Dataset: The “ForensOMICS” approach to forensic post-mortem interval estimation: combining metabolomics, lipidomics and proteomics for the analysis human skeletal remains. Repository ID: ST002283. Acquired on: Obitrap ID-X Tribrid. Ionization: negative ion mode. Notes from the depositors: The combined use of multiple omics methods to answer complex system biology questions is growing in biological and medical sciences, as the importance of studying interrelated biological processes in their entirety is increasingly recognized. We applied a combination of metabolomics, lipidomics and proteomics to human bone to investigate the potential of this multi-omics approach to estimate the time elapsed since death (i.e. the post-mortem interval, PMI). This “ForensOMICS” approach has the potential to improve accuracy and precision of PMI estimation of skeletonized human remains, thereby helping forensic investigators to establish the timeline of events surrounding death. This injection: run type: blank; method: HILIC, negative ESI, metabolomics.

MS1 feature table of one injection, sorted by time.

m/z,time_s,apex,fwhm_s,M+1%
279.859,409,1.1e4,3,-
205.887,409,1.1e4,6,-
189.088,409,8.5e3,5,-
234.851,410,4.7e4,4,-
300.867,410,1.6e4,9,-
196.877,410,1.5e4,4,-
369.889,410,1.0e4,8,-
195.976,410,2.1e4,3,-
200.932,410,1.8e4,4,-
233.854,410,1.0e4,7,-
223.839,410,9.1e3,10,-
241.958,410,7.5e3,4,-
140.976,410,2.9e4,3,-
142.973,410,2.4e4,4,-
467.945,410,1.6e4,3,-
197.973,410,1.1e4,3,-
472.900,410,1.0e4,6,-
144.970,410,9.6e3,4,-
414.942,410,7.2e3,3,-
182.857,411,2.9e4,8,-
238.924,411,1.3e4,8,-
173.409,411,1.2e4,2,-
202.929,411,1.1e4,4,-
236.848,411,8.3e3,4,-
222.850,411,8.0e3,5,-
265.886,411,2.3e4,11,-
265.851,411,2.0e4,3,-
295.874,411,1.5e4,8,-
303.860,411,8.7e3,10,-
274.901,411,7.8e3,3,-
466.946,411,7.5e3,3,-
261.813,411,6.7e4,8,-
267.848,411,1.2e4,3,-
245.151,411,1.2e4,8,-
333.799,411,1.1e4,3,-
225.796,411,1.1e4,4,-
335.796,411,1.1e4,4,-
469.942,411,8.1e3,3,-
193.979,411,1.7e4,3,-
198.934,411,1.4e4,4,-
465.948,411,1.0e4,3,-
419.897,411,7.7e3,4,-
214.880,411,7.6e3,5,-
207.884,411,7.4e3,4,-
306.938,411,7.2e3,3,-
221.842,412,4.8e4,5,-
260.816,412,3.1e4,8,-
179.860,412,2.6e4,9,-
262.893,412,1.3e4,8,-
235.851,412,1.0e4,4,-
474.897,412,7.5e3,5,-
140.986,412,6.1e4,28,-
174.861,412,5.1e4,9,-
182.862,412,4.1e4,8,-
205.840,412,3.7e4,9,-
221.800,412,1.5e4,5,-
220.853,412,1.1e4,4,-
203.890,412,9.4e3,6,-
189.858,412,3.3e4,4,-
209.834,412,1.0e4,9,-
308.866,412,7.5e3,3,-
176.859,413,4.4e4,9,-
136.892,413,3.2e4,8,-
154.881,413,2.3e4,8,-
286.912,413,1.6e4,4,-
283.817,413,1.3e4,4,-
471.139,413,8.0e3,2,-
140.986,413,6.1e4,5,-
177.860,413,5.6e4,9,-
176.961,413,1.7e4,9,-
180.856,413,1.6e4,8,-
286.772,413,1.5e4,10,-
348.133,413,8.8e3,9,-
130.957,413,8.0e3,10,-
344.075,413,7.8e3,2,-
155.866,413,6.8e4,9,-
152.884,413,6.5e4,9,-
172.843,413,6.4e4,9,-
212.839,413,4.6e4,9,-
225.026,413,2.5e4,4,-
373.102,413,1.8e4,8,-
375.144,413,1.8e4,8,-
201.983,413,1.8e4,10,-
173.407,413,1.5e4,9,-
275.036,413,1.5e4,8,-
157.863,413,1.3e4,4,-
197.797,413,1.2e4,4,-
227.023,413,1.2e4,3,-
281.855,413,1.2e4,5,-
135.895,413,1.2e4,8,-
173.968,413,1.1e4,5,-
356.094,413,1.1e4,9,-
402.144,413,1.1e4,8,-
214.836,413,1.1e4,9,-
357.078,413,1.0e4,4,-
446.671,413,9.5e3,5,-
224.819,413,9.3e3,4,-
235.800,413,8.8e3,3,-
424.784,413,8.4e3,4,-
377.141,413,8.2e3,2,-
157.908,413,7.8e3,5,-
178.859,413,5.6e4,9,-
124.991,413,3.0e4,4,-
230.801,413,2.4e4,2,-
261.821,413,2.3e4,2,-
236.799,413,2.2e4,2,-
284.775,413,2.1e4,4,-
263.818,413,2.1e4,1,-
176.837,413,2.1e4,8,-
278.975,413,1.9e4,3,-
228.804,413,1.5e4,2,-
302.875,413,1.5e4,4,-
197.819,413,1.4e4,3,-
170.829,413,1.3e4,8,-
197.799,413,1.1e4,3,-
195.822,413,1.1e4,3,-
338.946,413,1.0e4,4,-
302.065,413,1.0e4,10,-
155.911,413,9.4e3,7,-
186.077,413,8.6e3,14,-
182.871,413,8.0e3,9,-
174.840,414,5.7e4,9,-
182.930,414,5.7e4,3,18
258.837,414,3.5e4,2,-
300.067,414,2.9e4,9,-
255.838,414,2.7e4,2,-
252.838,414,2.3e4,2,-
278.080,414,2.1e4,3,-
254.836,414,2.1e4,2,-
217.011,414,2.1e4,5,-
257.836,414,1.9e4,4,-
342.078,414,1.6e4,9,-
231.803,414,1.6e4,2,-
184.859,414,1.4e4,8,-
179.857,414,1.4e4,9,-
301.052,414,1.4e4,9,-
265.038,414,1.4e4,3,-
248.911,414,1.3e4,3,-
233.800,414,1.3e4,1,-
273.038,414,1.2e4,5,-
388.712,414,1.2e4,4,-
277.978,414,1.1e4,3,-
238.802,414,9.7e3,2,-
364.828,414,9.4e3,2,-
187.061,414,9.1e3,7,-
398.902,414,8.5e3,3,-
262.819,414,8.4e3,1,-
294.813,414,8.3e3,2,-
173.843,414,8.1e3,3,-
201.077,414,7.4e3,4,-
256.836,414,2.5e4,2,-
303.997,414,1.8e4,3,-
306.869,414,1.7e4,4,-
596.663,414,1.4e4,4,-
226.816,414,1.2e4,5,-
156.043,414,1.1e4,8,-
197.817,414,9.7e3,5,-
362.831,414,9.3e3,3,-
112.990,414,9.2e3,2,-
321.832,414,8.7e3,3,-
260.839,414,8.7e3,3,-
281.755,414,7.3e3,1,-
242.103,414,2.1e4,9,-
241.145,414,1.9e4,4,-
444.674,414,1.6e4,4,-
516.817,414,1.0e4,4,-
260.833,414,9.1e3,2,-
540.701,414,8.6e3,5,-
554.677,414,7.9e3,2,-
456.861,414,7.5e3,3,-
280.756,414,7.2e3,2,-
330.754,415,2.3e4,3,-
384.718,415,2.2e4,4,-
386.715,415,2.1e4,4,-
305.099,415,1.8e4,3,-
277.096,415,1.6e4,4,-
422.787,415,1.5e4,3,-
538.704,415,1.4e4,4,-
502.633,415,1.2e4,3,-
346.044,415,1.2e4,3,-
594.667,415,1.0e4,3,-
482.743,415,1.0e4,4,-
382.721,415,1.0e4,4,-
536.707,415,9.8e3,4,-
504.630,415,9.8e3,4,-
199.001,415,9.7e3,5,-
458.858,415,9.4e3,2,-
248.922,415,8.3e3,3,-
562.589,415,8.3e3,4,-
338.715,415,8.3e3,3,-
344.731,415,8.1e3,4,-
600.657,415,7.5e3,3,-
480.746,415,1.8e4,4,-
143.869,415,1.8e4,3,-
255.927,415,1.6e4,2,-
177.906,415,1.4e4,4,-
598.660,415,1.2e4,3,-
420.789,415,1.2e4,5,-
318.833,415,8.3e3,2,-
478.748,415,1.4e4,4,-
560.592,415,1.2e4,2,-
250.048,415,9.9e3,3,-
356.172,415,9.3e3,3,-
514.820,415,7.5e3,3,-
293.823,415,2.4e4,3,-
195.851,415,2.3e4,3,-
235.864,415,2.0e4,3,-
353.779,415,1.8e4,3,-
297.817,415,1.4e4,3,-
355.776,415,1.2e4,3,-
179.903,415,1.2e4,3,-
340.712,415,1.1e4,3,-
145.866,415,1.0e4,3,-
411.737,415,7.3e3,2,-
213.880,416,4.4e4,3,-
367.892,416,3.4e4,2,-
295.820,416,2.7e4,3,-
215.877,416,1.9e4,2,-
237.861,416,1.8e4,3,-
369.908,416,1.6e4,1,-
335.796,416,1.0e4,1,-
351.782,416,1.0e4,3,-
255.806,416,8.1e3,2,-
239.858,416,8.0e3,3,-
265.851,416,7.5e3,2,-
255.810,416,7.2e3,1,-
220.873,416,5.1e4,2,-
317.831,416,2.7e4,8,-
357.880,416,2.0e4,1,-
278.830,416,1.4e4,2,-
276.833,416,1.4e4,2,-
359.877,416,1.1e4,1,-
320.842,416,8.1e3,2,-
264.889,416,7.5e3,2,-
247.892,416,5.7e4,1,-
194.854,416,2.6e4,2,-
185.866,416,2.0e4,2,-
159.879,416,1.7e4,2,-
146.864,416,1.6e4,2,-
141.868,416,1.6e4,2,-
246.895,416,1.6e4,1,-
288.858,416,1.2e4,3,-
249.892,416,1.1e4,1,-
280.827,416,8.8e3,2,-
172.830,416,7.9e3,5,-
223.798,417,6.2e4,7,6
210.932,417,5.5e4,2,-
214.880,417,4.5e4,2,-
125.900,417,4.5e4,18,-
167.837,417,4.0e4,2,-
244.897,417,3.7e4,1,-
171.832,417,3.3e4,3,-
219.875,417,3.3e4,1,-
296.890,417,2.4e4,3,-
144.866,417,2.3e4,2,-
127.897,417,1.6e4,22,-
209.934,417,1.4e4,2,-
286.861,417,1.4e4,3,-
161.876,417,1.2e4,2,-
143.865,417,1.1e4,2,-
173.829,417,9.9e3,2,-
238.858,417,8.5e3,1,-
168.836,417,7.9e3,3,-
118.993,417,4.6e4,9,-
136.863,417,4.2e4,10,-
288.909,417,2.9e4,2,-
364.889,417,1.8e4,1,-
104.954,417,1.2e4,4,-
313.881,417,1.0e4,2,-
366.874,417,1.0e4,2,-
287.911,417,9.9e3,2,-
354.849,417,9.3e3,2,-
268.901,417,9.1e3,2,-
112.999,417,8.8e3,9,-
251.885,417,8.0e3,3,-
406.936,417,7.7e3,3,-
250.981,417,5.5e4,3,-
221.801,417,3.6e4,12,-
252.979,417,2.3e4,3,-
328.959,417,1.7e4,3,-
228.903,417,1.6e4,3,-
230.900,417,1.5e4,2,-
298.887,417,1.3e4,3,-
170.944,417,1.2e4,4,-
386.862,417,1.2e4,4,-
387.860,417,9.9e3,8,-
364.877,417,9.8e3,3,-
178.840,417,7.8e3,8,-
303.852,417,7.7e3,2,-
251.981,417,7.2e3,2,-
306.919,417,4.7e4,5,-
155.874,417,3.2e4,26,-
102.957,417,2.8e4,7,-
157.872,417,1.8e4,17,-
319.873,417,9.5e3,4,-
315.877,417,8.2e3,2,-
294.179,417,8.1e3,2,-
322.893,417,7.5e3,4,-
238.932,418,4.0e4,12,-
323.909,418,1.9e4,6,-
442.894,418,1.5e4,7,-
240.929,418,1.4e4,5,-
318.874,418,8.4e3,7,-
432.865,418,8.1e3,3,-
320.871,418,7.8e3,3,-
500.853,418,7.5e3,2,-
231.943,418,7.3e3,4,-
176.843,418,1.9e4,12,-
308.916,418,1.6e4,4,-
293.029,418,1.1e4,3,-
394.263,418,8.0e3,19,-
374.906,419,2.2e4,18,-
255.922,419,1.2e4,3,-
366.122,419,7.4e3,7,-
268.986,419,8.9e3,8,-
510.882,419,9.0e3,6,-
214.833,419,1.1e4,15,-
376.904,419,7.2e3,6,-
112.990,420,1.9e4,2,-
310.141,420,1.0e4,2,-
112.988,420,1.7e4,1,-
345.894,420,8.9e3,15,-
402.163,420,8.4e3,12,-
326.091,420,7.5e3,22,-
173.409,421,1.1e4,2,-
349.912,421,1.0e4,10,-
251.020,421,3.9e4,33,-
304.115,421,1.6e4,7,-
180.924,421,1.3e4,24,-
112.981,421,9.2e3,4,-
199.043,421,1.6e4,7,-
417.899,421,7.8e3,27,-
514.325,422,2.5e4,19,-
469.913,422,2.0e4,85,-
414.879,422,9.6e3,24,-
405.083,422,8.6e3,20,-
241.119,422,7.2e3,6,-
118.993,422,5.1e4,8,-
180.840,422,1.1e4,15,-
114.936,422,1.0e4,35,-
413.881,422,9.9e3,23,-
239.059,422,8.4e3,10,-
268.049,422,8.4e3,11,-
227.794,422,8.2e3,6,-
242.176,422,7.7e3,16,-
377.005,423,8.3e3,18,-
319.046,423,1.2e4,17,-
160.912,423,9.3e3,14,-
146.973,423,8.3e3,6,-
371.045,424,2.5e4,14,-
301.072,424,1.0e4,12,-
418.916,424,9.8e3,36,-
169.877,424,2.2e4,84,-
331.126,424,1.5e4,20,-
217.989,424,8.9e3,20,-
388.074,424,7.7e3,19,-
265.951,425,4.2e4,105,-
212.835,425,9.1e3,23,-
515.328,425,7.6e3,20,-
465.877,426,1.7e4,59,-
350.928,426,1.5e4,40,-
391.896,426,1.0e4,16,-
196.025,426,7.7e3,7,-
193.927,426,3.7e4,85,-
209.919,426,9.4e3,20,-
189.088,426,8.0e3,18,-
124.040,426,3.4e4,17,-
276.992,426,8.2e3,2,-
206.944,427,8.3e3,24,-
194.924,427,1.8e4,51,-
268.130,427,9.1e3,18,-
410.906,427,8.9e3,6,-
466.874,427,7.7e3,11,-
482.866,428,1.0e4,8,-
252.063,428,7.8e3,14,-
200.023,428,2.0e4,39,-
398.887,428,1.4e4,9,-
309.173,429,7.2e3,25,-
190.928,429,3.5e4,60,-
192.929,430,4.1e4,85,-
178.843,430,1.2e4,13,-
349.057,431,9.8e3,17,-
278.904,431,8.0e3,41,-
401.925,431,3.3e4,86,-
182.921,431,8.6e3,22,-
309.101,432,1.2e4,10,-
333.938,432,5.9e4,105,-
330.899,432,1.5e4,56,-
394.891,432,2.0e4,42,-
409.136,433,8.0e3,20,-
146.959,433,8.0e3,2,-
346.872,434,9.9e3,5,-
227.793,434,8.1e3,7,-
143.071,434,7.7e3,10,-
118.993,436,5.5e4,18,-
396.891,436,2.9e4,83,-
532.866,436,9.8e3,10,-
125.900,436,3.2e4,44,-
173.407,436,1.2e4,3,-
287.125,436,8.6e3,21,-
